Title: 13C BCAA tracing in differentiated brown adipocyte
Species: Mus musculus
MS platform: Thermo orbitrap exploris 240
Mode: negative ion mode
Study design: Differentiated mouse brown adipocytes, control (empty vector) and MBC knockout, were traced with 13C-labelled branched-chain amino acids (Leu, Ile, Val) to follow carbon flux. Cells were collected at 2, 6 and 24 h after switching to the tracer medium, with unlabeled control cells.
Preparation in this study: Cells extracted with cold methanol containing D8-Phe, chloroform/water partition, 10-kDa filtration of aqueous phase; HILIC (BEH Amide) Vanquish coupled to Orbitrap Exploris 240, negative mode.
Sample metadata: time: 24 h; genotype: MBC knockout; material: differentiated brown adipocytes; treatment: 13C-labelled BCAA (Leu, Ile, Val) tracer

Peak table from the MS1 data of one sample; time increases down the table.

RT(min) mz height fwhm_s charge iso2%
7.09 261.0593 3.8e5 3 - -
7.09 121.0885 3.1e5 17 - -
7.09 278.0259 3.0e5 3 - -
7.09 321.0804 2.7e5 3 - -
7.09 299.0064 2.6e5 4 - -
7.09 177.0404 2.5e5 4 - -
7.09 263.0125 2.5e5 6 - -
7.09 334.1259 2.3e5 4 - -
7.09 159.0299 2.3e5 4 - -
7.09 325.0770 2.1e5 4 - -
7.09 401.1300 2.0e5 3 - -
7.09 463.0932 2.0e5 3 - -
7.09 328.9846 1.9e5 6 - -
7.09 365.0315 1.8e5 3 - -
7.09 130.0510 1.8e5 5 - -
7.09 387.0257 1.8e5 5 - -
7.09 311.1099 1.8e5 3 - -
7.09 131.0462 1.8e5 4 - -
7.09 221.0667 1.8e5 5 - -
7.09 204.9706 1.7e5 7 - -
7.09 293.1760 1.6e5 10 - -
7.09 344.1015 1.6e5 3 - -
7.09 163.0248 1.3e5 6 - -
7.09 377.0853 1.2e5 3 - -
7.09 410.9871 1.1e5 5 - -
7.09 463.0114 9.8e4 3 - -
7.09 116.0353 9.2e4 4 - -
7.09 331.0445 9.1e4 6 - -
7.09 164.0387 9.0e4 3 - -
7.09 236.0775 8.3e4 3 - -
7.09 403.0830 8.1e4 3 - -
7.09 182.9886 7.7e4 17 - -
7.09 156.0303 7.5e4 7 - -
7.09 427.0182 7.4e4 4 - -
7.09 175.0248 7.3e4 3 - -
7.09 303.9977 7.0e4 5 - -
7.09 305.9590 6.6e4 5 - -
7.09 118.9926 6.5e4 20 - -
7.10 114.0197 2.8e5 5 - -
7.10 203.0743 2.1e5 5 - -
7.10 99.0087 2.1e5 4 - -
7.10 75.0087 2.0e5 49 - -
7.10 203.0868 1.9e5 4 - -
7.10 269.0879 1.8e5 3 - -
7.10 365.0894 1.8e5 3 - -
7.10 158.0095 1.7e5 4 - -
7.10 258.9824 1.6e5 4 - -
7.10 166.9837 1.3e5 5 - -
7.10 164.0717 1.2e5 16 - -
7.10 333.1305 1.1e5 3 - -
7.10 199.0013 1.0e5 3 - -
7.10 112.0517 1.0e5 167 - -
7.10 178.0542 9.4e4 3 - -
7.10 203.0230 9.2e4 5 - -
7.10 78.9584 9.1e4 4 - -
7.10 221.0122 8.4e4 3 - -
7.10 324.0510 7.8e4 3 - -
7.10 184.0284 7.2e4 8 - -
7.10 143.0211 6.9e4 3 - -
7.12 231.0622 5.2e5 3 - -
7.12 119.0350 4.7e5 19 1 -
7.12 556.1651 3.7e5 3 - -
7.12 165.0404 1.4e5 5 - -
7.12 78.9590 9.3e4 5 - -
7.13 155.0018 9.6e5 22 - -
7.13 112.9856 7.4e5 7 - -
7.13 250.0309 4.5e5 5 - -
7.13 228.0490 4.5e5 4 - -
7.13 278.9815 3.9e5 6 - -
7.13 335.0794 3.9e5 4 1 -
7.13 326.1096 3.1e5 5 - -
7.13 416.1407 2.1e5 5 - -
7.13 488.1620 2.0e5 3 - -
7.13 217.0466 1.6e5 3 - -
7.13 181.9860 9.3e4 7 - -
7.13 145.0144 9.1e4 6 - -
7.14 261.0729 6.9e5 3 - -
7.14 562.0921 6.3e5 3 1 -
7.14 194.9059 4.0e5 4 - -
7.14 136.9646 3.6e5 7 - -
7.14 245.9712 3.5e5 3 - -
7.14 191.0197 3.3e5 7 - -
7.14 359.0443 3.3e5 3 - -
7.14 103.0594 2.5e5 3 - -
7.14 231.0235 2.2e5 4 - -
7.14 320.0113 2.1e5 3 - -
7.14 146.0491 1.7e5 3 - -
7.14 353.0363 1.6e5 3 - -
7.14 163.0026 1.6e5 3 - -
7.14 336.0511 1.5e5 6 - -
7.14 361.0066 1.4e5 6 - -
7.14 251.0036 1.3e5 8 - -
7.14 169.0312 7.6e4 4 - -
7.14 170.0345 7.0e4 4 - -
7.14 320.0560 6.9e4 3 - -
7.16 497.0936 5.8e5 3 1 27
7.16 475.1116 5.7e5 4 1 26
7.16 367.0561 3.3e5 3 - -
7.16 305.0451 2.6e5 4 1 -
7.16 451.1139 2.1e5 3 - -
7.16 98.0247 1.3e5 9 - -
7.16 331.0722 1.2e5 9 - -
7.16 160.0251 1.0e5 7 - -
7.16 452.0959 8.7e4 4 - -
7.16 290.1271 7.6e4 3 - -
7.16 243.0622 7.1e4 3 - -
7.17 613.1607 8.1e5 2 1 -
7.17 635.1426 7.5e5 4 1 26
7.17 207.0510 3.2e5 3 - -
7.17 657.1251 3.0e5 4 1 28
7.17 136.0238 2.8e5 2 - -
7.17 307.0749 2.3e5 3 - -
7.17 321.0877 1.8e5 5 - -
7.17 123.9021 1.7e5 6 - -
7.17 287.2082 1.5e5 6 - -
7.17 519.0757 1.5e5 3 1 -
7.17 679.1064 1.3e5 4 1 30
7.17 272.0890 1.2e5 4 - -
7.17 309.0398 1.1e5 3 - -
7.17 157.1233 1.0e5 68 - -
7.17 310.0792 1.0e5 4 - -
7.17 125.9004 8.7e4 4 - -
7.19 235.9916 4.1e5 8 1 26
7.19 664.1178 3.3e5 3 1 28
7.19 233.0475 2.9e5 3 - -
7.19 350.0399 2.4e5 4 - -
7.19 438.0823 2.1e5 4 - -
7.19 410.0612 1.7e5 3 - -
7.19 279.0350 1.5e5 6 - -
7.19 327.0018 1.3e5 6 - -
7.19 344.0319 1.0e5 5 - -
7.19 357.0118 7.6e4 5 - -
7.19 232.0511 7.2e4 4 - -
7.19 641.0908 7.0e4 33 - -
7.20 462.0798 1.6e5 5 1 -
7.20 432.0433 9.8e4 3 - -
7.20 302.0496 8.7e4 3 1 -
7.22 236.9992 1.6e5 11 - -
7.22 241.0119 1.5e5 3 - -
7.22 484.0619 1.3e5 4 1 -
7.22 505.0598 7.1e4 3 - -
7.23 274.0254 1.0e6 4 1 55
7.23 308.9922 9.0e5 4 1 12
7.23 289.0179 7.9e5 5 1 7
7.23 112.9856 7.3e5 11 - -
7.23 71.0138 3.3e5 7 - -
7.23 331.9480 2.4e5 4 1 -
7.23 72.9931 2.3e5 8 - -
7.23 483.0779 2.0e5 4 1 14
7.23 461.0958 1.7e5 4 1 15
7.23 232.9395 1.7e5 7 - -
7.23 267.0359 1.4e5 4 - -
7.23 570.0761 1.3e5 4 - -
7.23 386.9688 1.2e5 4 - -
7.23 278.0319 1.2e5 4 - -
7.23 312.0020 1.1e5 5 - -
7.23 215.0173 9.7e4 6 - -
7.23 301.0655 9.6e4 4 - -
7.23 444.0370 7.8e4 4 - -
7.23 323.0476 7.0e4 4 - -
7.24 288.0338 9.9e5 4 1 6
7.24 314.9654 7.5e5 7 1 7
7.24 309.0318 3.6e5 5 1 -
7.24 310.0158 2.3e5 4 1 -
7.24 442.0690 2.1e5 4 - -
7.24 313.9691 1.8e5 6 - -
7.24 443.0530 1.8e5 4 - -
7.24 331.9977 1.2e5 5 - -
7.24 619.0700 1.1e5 4 - -
7.24 464.0511 8.8e4 3 - -
7.24 465.0349 8.8e4 4 - -
7.24 135.0404 8.3e4 8 - -
7.24 303.0238 7.5e4 5 - -
7.24 304.0077 7.4e4 4 - -
7.26 214.0333 3.6e5 9 1 -
7.26 154.0122 2.4e5 10 - -
7.26 331.0137 2.1e5 6 1 -
7.26 251.9893 1.1e5 11 1 -
7.27 217.0078 3.2e5 9 1 -
7.29 236.0153 5.5e5 11 1 3
7.29 217.9919 3.0e5 11 1 -
7.29 133.0333 2.9e5 12 - -
7.29 318.0185 2.0e5 11 1 -
7.29 203.0310 7.8e4 3 - -
7.30 101.0244 3.9e5 4 - -
7.31 273.0382 6.5e5 3 - -
7.31 412.0683 3.7e5 4 2 -
7.31 825.1443 1.2e5 3 - -
7.31 355.0407 7.5e4 3 - -
7.33 116.9286 1.7e5 5 - -
7.33 486.0431 1.3e5 3 - -
7.37 208.9346 2.3e5 16 - -
7.37 272.0542 2.0e5 4 - -
7.37 386.0330 1.8e5 3 - -
7.37 96.9697 1.4e5 3 - -
7.37 210.9317 8.0e4 16 - -
7.37 134.8947 7.1e4 3 - -
7.38 88.0404 3.5e5 78 - -
7.38 198.0173 1.7e5 3 - -
7.38 240.0362 7.7e4 12 - -
7.40 172.9579 6.6e5 7 - -
7.40 88.9880 3.6e5 13 - -
7.40 223.0200 2.2e5 22 - -
7.40 542.0809 1.9e5 4 1 -
7.40 246.9812 1.5e5 20 - -
7.40 181.0094 8.5e4 22 - -
7.40 564.0630 7.9e4 3 - -
7.41 146.9660 2.6e5 18 - -
7.41 258.0467 1.2e5 13 - -
7.41 305.0233 1.1e5 20 1 -
7.41 299.0063 1.0e5 22 - -
7.41 283.0287 1.0e5 22 - -
7.41 328.9846 7.6e4 12 - -
7.43 194.9059 7.4e5 10 - -
7.43 534.0971 1.7e5 3 - -
7.43 263.0126 9.4e4 21 - -
7.44 258.0385 1.5e5 4 - -
7.45 235.9536 7.0e5 10 - -
7.45 175.0360 3.2e5 3 - -
7.45 308.0560 2.1e5 3 - -
7.47 343.0688 6.3e5 4 1 11
7.47 240.8708 2.1e5 12 - -
7.47 238.8701 1.6e5 12 - -
7.47 425.0722 1.5e5 4 - -
7.47 234.8722 1.5e5 12 - -
7.47 365.0509 9.4e4 4 - -
7.47 272.0889 8.1e4 5 - -
7.47 242.8728 7.6e4 12 - -
7.48 101.0244 3.8e5 18 - -
7.48 179.0561 2.8e5 101 - -
7.48 374.0660 1.5e5 3 - -
7.48 237.8713 1.4e5 12 - -
7.48 210.9723 6.6e4 16 - -
7.49 353.0768 5.2e5 3 1 13
7.49 304.1152 1.7e5 3 - -
7.49 375.0588 1.2e5 3 1 -
7.49 239.8715 7.9e4 12 - -
7.49 236.8705 7.2e4 12 - -
7.49 399.0461 6.5e4 3 - -
7.51 403.5554 1.3e5 3 2 -
7.51 320.0560 6.9e4 5 - -
7.52 194.9059 1.0e6 8 - -
7.52 110.9853 7.3e5 8 - -
7.52 78.9590 2.5e5 10 - -
7.52 272.8833 2.1e5 17 - -
7.52 195.9059 1.6e5 18 1 -
7.52 274.9916 9.8e4 7 - -
7.52 296.9735 8.2e4 7 - -
7.52 188.9626 7.4e4 9 - -
7.54 482.1450 3.4e5 3 1 14
7.54 192.9883 1.9e5 7 - -
7.54 236.9531 1.4e5 17 - -
7.54 504.1269 9.4e4 4 - -
7.55 235.9536 8.0e5 7 - -
7.55 313.9311 3.4e5 15 1 11
7.55 440.1323 2.7e5 3 1 -
7.55 278.0006 2.2e5 16 - -
7.55 219.5626 1.2e5 3 - -
7.56 172.9579 7.7e5 12 - -
7.56 225.0994 1.7e5 3 - -
7.56 196.9943 9.2e4 19 - -
7.58 154.0622 2.0e5 22 - -
7.58 232.9791 1.3e5 17 - -
7.58 154.9474 1.1e5 17 - -
7.58 143.9914 8.3e4 18 - -
7.58 232.9247 7.3e4 17 - -
7.58 166.9837 6.7e4 21 - -
7.59 85.0295 5.9e5 6 - -
7.59 96.9600 2.3e5 3 - -
7.60 155.0018 8.7e5 12 - -
7.60 111.0088 6.2e5 3 - -
7.60 216.9087 2.2e5 2 - -
7.60 191.0198 2.2e5 3 - -
7.60 537.0969 2.2e5 3 - -
7.60 200.9452 2.2e5 3 - -
7.60 288.9498 1.4e5 16 - -
7.60 112.0122 1.3e5 5 - -
7.60 356.8813 1.3e5 5 - -
7.60 235.9916 1.2e5 2 - -
7.60 131.0261 1.1e5 4 - -
7.60 282.9484 1.0e5 7 - -
7.60 86.0328 1.0e5 6 - -
7.60 353.8817 8.4e4 2 - -
7.60 354.8804 8.0e4 4 - -
7.60 539.1035 6.7e4 2 - -
7.62 130.0227 5.3e5 5 - -
7.62 346.0553 5.0e5 7 1 -
7.62 563.1238 4.6e5 3 1 26
7.62 238.8915 2.3e5 2 - -
7.62 178.9632 1.5e5 6 - -
7.62 635.0644 1.3e5 2 - -
7.62 218.9445 1.2e5 2 - -
7.62 260.8733 1.2e5 4 - -
7.62 358.8403 1.0e5 2 - -
7.62 177.0226 7.5e4 4 - -
7.63 336.8590 5.4e5 4 - -
7.63 444.0231 2.0e5 5 - -
7.63 218.9052 2.0e5 4 - -
7.63 661.0911 1.4e5 3 - -
7.63 234.9320 1.2e5 3 - -
7.63 429.0580 1.1e5 3 - -
7.63 193.0448 1.0e5 3 - -
7.63 281.0583 1.0e5 4 - -
7.63 230.9816 7.4e4 3 - -
7.63 541.9905 6.5e4 3 - -
7.65 704.0420 9.0e5 3 1 13
7.65 314.8771 8.2e5 3 - -
7.65 176.9169 8.2e5 3 - -
7.65 254.8944 5.6e5 3 - -
7.65 119.0350 4.6e5 22 - -
7.65 302.5337 4.4e5 3 2 -
7.65 73.0295 2.9e5 25 - -
7.65 292.8952 2.9e5 3 - -
7.65 98.9643 2.3e5 4 - -
7.65 97.9595 2.2e5 3 - -
7.65 232.8834 1.5e5 4 - -
7.65 203.0741 1.0e5 5 - -
7.65 79.9573 8.1e4 3 - -
7.65 300.0397 7.8e4 3 - -
7.66 252.9148 9.5e5 5 - -
7.66 127.0312 3.6e5 5 - -
7.66 252.9426 2.9e5 4 - -
7.66 726.0242 1.9e5 4 1 -
7.66 175.9370 1.5e5 4 - -
7.66 330.8923 1.0e5 3 - -
7.68 270.9255 4.7e5 3 - -
7.68 251.9586 4.6e5 3 - -
7.68 101.0519 4.4e5 5 1 -
7.68 628.0567 2.8e5 3 1 -
7.68 143.0350 2.4e5 5 1 -
7.68 312.8558 1.6e5 7 - -
7.68 290.9559 1.6e5 3 - -
7.68 496.0739 1.5e5 5 - -
7.68 310.8550 1.4e5 8 - -
7.68 193.0450 1.3e5 3 - -
7.68 309.8561 1.1e5 9 - -
7.68 348.9023 1.0e5 5 - -
7.68 308.8554 8.5e4 7 - -
7.69 194.9059 7.5e5 3 - -
7.69 236.9880 6.2e5 3 1 3
7.69 343.0196 6.0e5 3 - -
7.69 134.0176 4.4e5 4 - -
7.69 341.0040 3.5e5 2 - -
7.69 270.9318 3.5e5 4 - -
7.69 168.9907 3.0e5 4 - -
7.69 261.0018 2.7e5 3 - -
7.69 352.0452 2.6e5 3 - -
7.69 760.0687 2.5e5 4 1 -
7.69 305.0281 2.2e5 4 - -
7.69 153.9911 1.9e5 5 - -
7.69 253.0096 1.6e5 7 - -
7.69 78.9590 1.6e5 7 - -
7.69 154.9751 1.4e5 6 - -
7.69 782.0513 1.3e5 3 - -
7.69 326.0051 9.4e4 5 - -
7.69 212.9626 9.0e4 3 - -
7.69 303.0125 7.4e4 3 - -
7.69 353.0292 6.7e4 7 - -
7.70 540.0536 7.0e5 4 1 -
7.70 744.1055 5.3e5 4 1 -
7.70 191.0198 5.3e5 6 1 10
7.70 119.0350 4.2e5 16 - -
7.70 248.9838 3.9e5 4 - -
7.70 73.5677 2.4e5 2 - -
7.70 314.9655 2.4e5 5 - -
7.70 96.9696 2.3e5 4 - -
7.70 337.0350 1.9e5 3 - -
7.70 834.1163 1.7e5 3 - -
7.70 246.9681 1.4e5 3 - -
7.70 326.9613 1.4e5 4 - -
7.70 684.0842 1.2e5 4 1 -
7.70 304.0441 8.2e4 3 - -
7.70 856.0981 7.9e4 4 1 -
7.70 784.0976 6.8e4 3 - -
7.70 725.0980 6.6e4 4 - -
7.72 236.9880 6.5e5 3 1 3
7.72 226.9963 4.2e5 3 - -
7.72 377.0656 2.9e5 3 - -
7.72 535.0375 2.8e5 3 - -
7.72 73.0295 2.6e5 36 - -
7.72 235.9916 1.8e5 5 1 26
7.72 305.0450 9.4e4 6 - -
7.73 132.0303 4.0e5 10 1 -
7.74 189.0517 5.4e5 3 - -
7.74 415.0621 5.0e5 4 - -
7.74 138.9802 2.3e5 10 - -
7.74 497.0653 1.8e5 2 - -
7.74 210.9723 8.5e4 22 - -
7.74 238.8701 8.0e4 9 - -
7.74 234.8722 7.5e4 8 - -
7.74 290.0996 7.4e4 4 - -
7.74 431.0265 6.9e4 3 - -
7.76 240.8708 1.2e5 9 - -
7.76 237.8713 8.1e4 9 - -
7.76 196.0745 7.5e4 12 - -
7.76 247.9900 6.8e4 6 - -
7.77 278.0006 2.6e5 6 - -
7.77 196.9943 1.2e5 6 - -
7.77 174.9548 6.6e4 6 - -
7.79 172.9579 9.7e5 5 - -
